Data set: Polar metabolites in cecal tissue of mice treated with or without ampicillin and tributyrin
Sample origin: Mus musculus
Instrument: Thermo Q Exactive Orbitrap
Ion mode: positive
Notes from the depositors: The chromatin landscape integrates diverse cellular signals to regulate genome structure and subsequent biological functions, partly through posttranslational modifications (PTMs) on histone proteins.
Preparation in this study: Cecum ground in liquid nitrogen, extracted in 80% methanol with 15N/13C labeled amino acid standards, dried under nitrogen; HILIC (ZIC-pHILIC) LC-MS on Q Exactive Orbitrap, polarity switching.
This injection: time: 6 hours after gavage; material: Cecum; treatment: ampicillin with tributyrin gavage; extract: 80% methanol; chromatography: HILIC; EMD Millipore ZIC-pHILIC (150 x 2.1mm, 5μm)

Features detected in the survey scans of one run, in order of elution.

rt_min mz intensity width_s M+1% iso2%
18.74 156.042 7.2e4 23 - -
18.77 139.098 2.2e5 39 - -
18.77 332.162 1.1e5 37 20 -
18.77 298.814 1.0e5 12 - -
18.77 218.866 7.2e4 14 - -
18.81 216.868 3.1e5 14 - -
18.81 244.863 1.4e5 12 - -
18.81 260.858 1.2e5 12 - -
18.81 252.972 8.0e4 14 - -
18.84 282.840 9.4e4 12 - -
18.84 190.912 7.8e4 14 - -
18.87 200.894 4.7e5 14 - -
18.87 122.945 1.6e5 17 - -
18.87 228.889 1.5e5 14 - -
18.87 230.904 1.2e5 14 - -
18.87 202.892 7.2e4 12 - -
18.87 284.855 6.6e4 12 - -
18.90 80.954 3.6e5 17 - -
18.90 106.950 2.9e5 19 - -
18.90 266.866 2.0e5 14 - -
18.90 268.881 1.2e5 12 - -
18.90 328.866 7.8e4 12 - -
18.94 228.910 1.2e5 15 - -
18.94 186.918 6.8e4 13 - -
18.94 296.876 6.5e4 14 - -
18.97 250.892 4.2e5 15 - -
18.97 212.915 3.5e5 12 - -
18.97 214.931 3.4e5 15 - -
18.97 252.907 2.6e5 15 - -
18.97 280.902 1.6e5 13 - -
18.97 312.892 1.5e5 15 - -
18.97 318.879 1.1e5 13 - -
18.97 242.926 1.1e5 13 - -
18.97 236.998 9.1e4 27 - -
18.97 268.902 7.9e4 13 - -
18.97 174.938 6.0e4 15 - -
19.00 334.874 1.2e5 17 - -
19.00 228.007 9.0e4 15 - -
19.00 290.884 8.3e4 13 - -
19.00 158.165 8.3e4 39 - -
19.03 105.042 2.9e5 31 - -
19.06 58.065 5.8e4 23 - -
19.10 106.971 5.4e5 27 - -
19.10 212.936 2.9e5 23 - -
19.10 130.969 2.6e5 17 - -
19.10 332.916 1.6e5 17 - -
19.10 364.906 5.8e4 15 - -
19.13 264.928 5.8e5 19 - -
19.13 296.918 5.4e5 21 4 -
19.13 226.951 5.1e5 19 - -
19.13 318.900 4.0e5 21 - -
19.13 274.910 3.2e5 19 - -
19.13 252.928 2.7e5 19 - -
19.13 132.003 2.6e5 25 - -
19.13 72.985 2.0e5 33 - -
19.13 304.921 2.0e5 17 - -
19.13 380.900 1.3e5 21 - -
19.13 280.923 1.2e5 19 - -
19.13 340.882 9.2e4 19 - -
19.13 212.033 9.1e4 17 - -
19.13 104.008 8.3e4 23 - -
19.13 386.887 7.1e4 10 - -
19.13 348.911 7.1e4 19 - -
19.13 274.936 7.0e4 19 - -
19.13 258.941 7.0e4 23 - -
19.13 147.998 6.3e4 25 - -
19.13 400.903 6.1e4 13 - -
19.13 126.077 6.0e4 227 - -
19.13 486.865 1.1e5 31 7 -
19.13 464.883 8.0e4 21 - -
19.13 448.862 6.6e4 31 - -
19.13 438.880 6.0e4 11 - -
19.16 302.905 2.9e5 21 - -
19.16 302.064 1.0e5 17 - -
19.16 402.883 7.8e4 19 - -
19.16 208.938 6.1e4 21 - -
19.17 446.846 1.2e5 31 5 -
19.17 570.847 9.8e4 31 8 -
19.17 548.865 7.0e4 31 - -
19.17 508.847 6.5e4 31 - -
19.17 632.848 6.4e4 31 10 -
19.19 191.077 2.3e5 17 - -
19.19 370.893 7.1e4 19 - -
19.19 316.188 6.7e4 29 - -
19.20 654.830 7.4e4 31 10 -
19.22 84.081 6.4e5 19 6 -
19.22 100.076 5.3e5 118 - -
19.22 169.095 2.7e5 15 - -
19.22 261.121 6.8e4 37 - -
19.22 137.103 6.3e4 15 - -
19.23 592.829 6.5e4 29 8 -
19.26 155.127 3.7e5 17 - -
19.26 140.082 2.6e5 56 - -
19.26 189.135 1.9e5 19 - -
19.26 129.102 1.2e5 15 - -
19.26 101.107 9.2e4 184 - -
19.26 148.110 7.8e4 15 - -
19.26 216.067 7.1e4 23 - -
19.29 191.103 1.8e5 21 - -
19.29 676.812 5.8e4 29 - -
19.38 70.065 1.7e5 12 - -
19.51 139.098 2.5e5 38 - -
19.54 176.116 6.2e5 29 7 -
19.54 59.061 6.1e5 490 - -
19.54 219.109 2.1e5 23 - -
19.54 128.071 1.9e5 480 - -
19.54 112.087 1.4e5 553 - -
19.54 130.098 1.1e5 31 - -
19.54 158.093 8.5e4 31 - -
19.54 126.055 8.1e4 177 - -
19.54 338.342 6.2e4 150 - -
19.58 70.065 2.2e5 14 - -
19.58 349.231 9.1e4 18 - -
19.61 177.123 1.5e5 29 - -
19.64 184.124 1.6e5 31 - -
19.68 100.076 5.6e5 8 - -
19.68 386.207 2.7e5 23 - -
19.68 197.101 2.3e5 33 - -
19.68 62.982 1.8e5 186 - -
19.68 219.083 1.3e5 19 - -
19.68 250.892 6.1e4 57 - -
19.68 598.069 1.5e5 18 20 5
19.68 646.988 8.1e4 18 17 6
19.71 252.163 1.4e5 16 - -
19.71 139.050 6.3e4 236 - -
19.71 253.122 5.8e4 449 - -
19.71 603.024 1.3e5 16 18 5
19.71 625.006 1.1e5 16 17 5
19.77 213.098 3.0e5 468 - -
19.77 213.075 1.1e5 27 - -
19.77 184.920 9.5e4 197 - -
19.77 58.065 6.2e4 8 - -
19.80 118.061 1.9e5 35 - -
19.80 214.091 1.9e5 462 - -
19.80 308.091 6.2e4 45 - -
19.87 89.071 8.1e4 8 - -
20.00 164.930 2.1e5 144 - -
20.07 144.927 4.4e5 273 - -
20.10 72.985 1.0e5 8 - -
20.10 122.081 8.4e4 387 - -
20.13 250.051 5.9e5 423 - -
20.13 150.113 1.6e5 748 - -
20.13 156.077 1.1e5 235 - -
20.30 124.087 2.2e5 521 - -
20.33 90.055 5.9e5 180 - -
20.33 89.107 2.2e5 83 - -
20.33 58.065 6.2e4 55 - -
20.36 142.948 3.1e5 219 - -
20.40 72.081 3.0e5 124 - -
20.40 180.904 1.4e5 184 - -
20.40 72.986 9.6e4 28 - -
20.49 158.922 1.0e5 261 - -
20.89 190.107 3.5e5 453 - -
20.99 86.060 4.8e5 490 - -
20.99 58.065 6.7e4 49 - -
21.25 106.086 2.5e5 152 - -
21.35 72.986 9.2e4 12 - -
21.52 105.074 1.9e5 474 - -
21.52 76.076 6.2e4 484 - -
21.65 72.985 8.8e4 12 - -
21.75 72.986 7.0e4 8 - -
21.75 58.065 6.9e4 12 - -
21.88 72.985 8.3e4 12 - -
22.18 72.986 9.5e4 24 - -
22.47 106.086 2.4e5 22 - -
22.47 126.055 7.8e4 12 - -
22.51 58.065 6.3e4 8 - -
22.54 72.986 1.0e5 28 - -
22.74 189.179 3.3e5 42 - -
22.90 146.165 8.6e4 454 - -
23.03 106.086 2.6e5 121 - -
23.07 134.081 6.5e5 486 - -
23.07 72.986 9.6e4 18 - -
23.10 209.069 6.1e4 394 - -
23.20 126.055 7.2e4 40 - -
23.30 126.055 7.3e4 14 - -
23.33 58.065 5.8e4 8 - -
23.43 72.986 9.6e4 34 - -
23.46 58.065 6.7e4 8 - -
23.63 58.065 6.2e4 10 - -
23.73 100.039 1.1e5 472 - -
23.73 58.065 5.9e4 14 - -
23.83 72.986 7.6e4 6 - -
24.22 193.974 7.6e4 376 - -
24.25 113.034 1.2e5 708 - -
24.25 72.986 9.9e4 22 - -
24.32 125.986 1.4e5 346 - -
24.32 58.065 6.8e4 22 - -
24.52 194.085 4.2e5 456 - -
24.55 124.039 2.4e5 506 - -
24.55 158.081 6.8e4 472 - -
24.55 58.065 6.4e4 10 - -
24.58 140.972 6.3e4 332 - -
24.62 167.013 3.7e5 380 - -
24.85 173.117 6.9e4 443 - -
24.88 126.055 8.2e4 95 - -
24.88 58.065 6.8e4 34 - -
25.01 72.986 9.8e4 24 - -
25.05 139.050 6.6e4 273 - -
25.24 204.159 1.1e5 315 - -
25.24 117.066 6.9e4 484 - -
25.31 124.059 9.3e4 614 - -
25.38 151.035 2.5e5 418 - -
25.41 84.056 2.3e5 392 - -
25.41 89.060 7.5e4 490 - -
25.44 126.055 8.2e4 20 - -
25.47 58.065 6.7e4 22 - -
25.51 103.131 7.4e4 386 - -
25.57 72.987 8.0e4 6 - -
25.61 110.060 8.8e4 705 - -
25.61 154.086 5.7e4 465 - -
25.71 126.055 6.8e4 14 - -
25.71 116.143 6.7e4 457 - -
25.74 72.986 9.6e4 22 - -
25.74 146.044 7.9e4 236 - -
25.77 135.102 3.4e5 528 - -
25.77 106.086 2.5e5 165 - -
25.77 101.115 1.7e5 519 - -
25.94 244.191 1.3e5 468 - -
25.94 126.055 7.2e4 22 - -
25.94 197.017 6.1e4 196 - -
26.04 72.986 9.2e4 14 - -
26.04 58.065 6.5e4 26 - -
26.07 100.076 6.2e5 509 - -
26.07 83.085 1.2e5 542 - -
26.07 118.122 1.2e5 490 - -
26.13 98.071 8.9e4 469 - -
26.17 58.065 6.0e4 8 - -
26.20 72.986 9.8e4 32 - -
26.30 171.102 7.6e4 319 - -
26.33 151.096 1.3e5 482 - -
26.40 81.017 1.6e5 480 - -
26.43 80.024 7.6e4 398 - -
26.53 187.133 1.7e5 384 - -
26.53 113.107 1.1e5 431 - -
26.53 126.055 8.1e4 30 - -
26.63 75.100 6.7e4 437 - -
26.66 143.040 9.8e4 228 - -
26.66 119.040 9.8e4 212 - -
26.66 97.076 8.8e4 525 - -
26.66 247.101 5.9e4 289 - -
26.76 124.087 2.9e5 259 8 -
26.76 145.051 1.2e5 222 - -
26.76 96.044 1.1e5 740 - -
26.79 140.082 4.1e5 546 - -
26.79 126.077 7.5e4 455 - -
26.89 332.162 6.4e4 20 - -
26.89 220.133 6.3e4 18 - -
26.93 290.269 6.6e4 20 - -
26.96 278.212 2.5e5 16 21 -
26.96 296.259 8.9e4 16 - -
26.96 72.986 8.9e4 50 - -
26.96 107.070 7.6e4 394 - -
26.96 214.180 6.4e4 20 - -
26.99 163.133 4.2e5 490 10 -
26.99 228.196 3.1e5 16 13 -
26.99 280.264 2.9e5 12 18 -
26.99 155.107 1.4e5 436 - -
26.99 226.180 1.2e5 20 - -
26.99 109.101 1.1e5 238 - -
26.99 200.165 9.0e4 20 - -
26.99 222.149 8.3e4 20 - -
26.99 180.159 5.8e4 55 - -
27.03 202.180 3.3e5 580 13 -
27.03 282.279 2.4e5 14 19 -
27.03 256.263 9.8e4 16 - -
27.03 208.170 9.8e4 14 - -
27.03 235.181 9.5e4 14 - -
27.03 242.248 7.7e4 16 - -
27.03 186.185 6.2e4 20 - -
27.03 263.212 6.1e4 14 - -
27.06 229.170 8.9e4 14 - -
27.06 228.232 6.2e4 58 - -
27.10 680.480 1.9e5 18 46 11
27.13 663.454 3.3e5 20 47 11
27.19 274.274 1.1e5 26 18 -
27.19 193.134 6.9e4 32 - -
27.30 537.536 2.9e5 30 37 7
27.32 144.927 3.5e5 242 - -
27.53 565.567 2.8e5 44 39 9
27.79 593.598 5.8e4 69 - -
28.02 72.986 5.8e4 14 - -
28.45 72.987 5.8e4 20 - -
28.71 100.076 5.3e5 39 - -
28.84 72.987 5.7e4 16 - -
29.14 72.987 5.8e4 43 - -
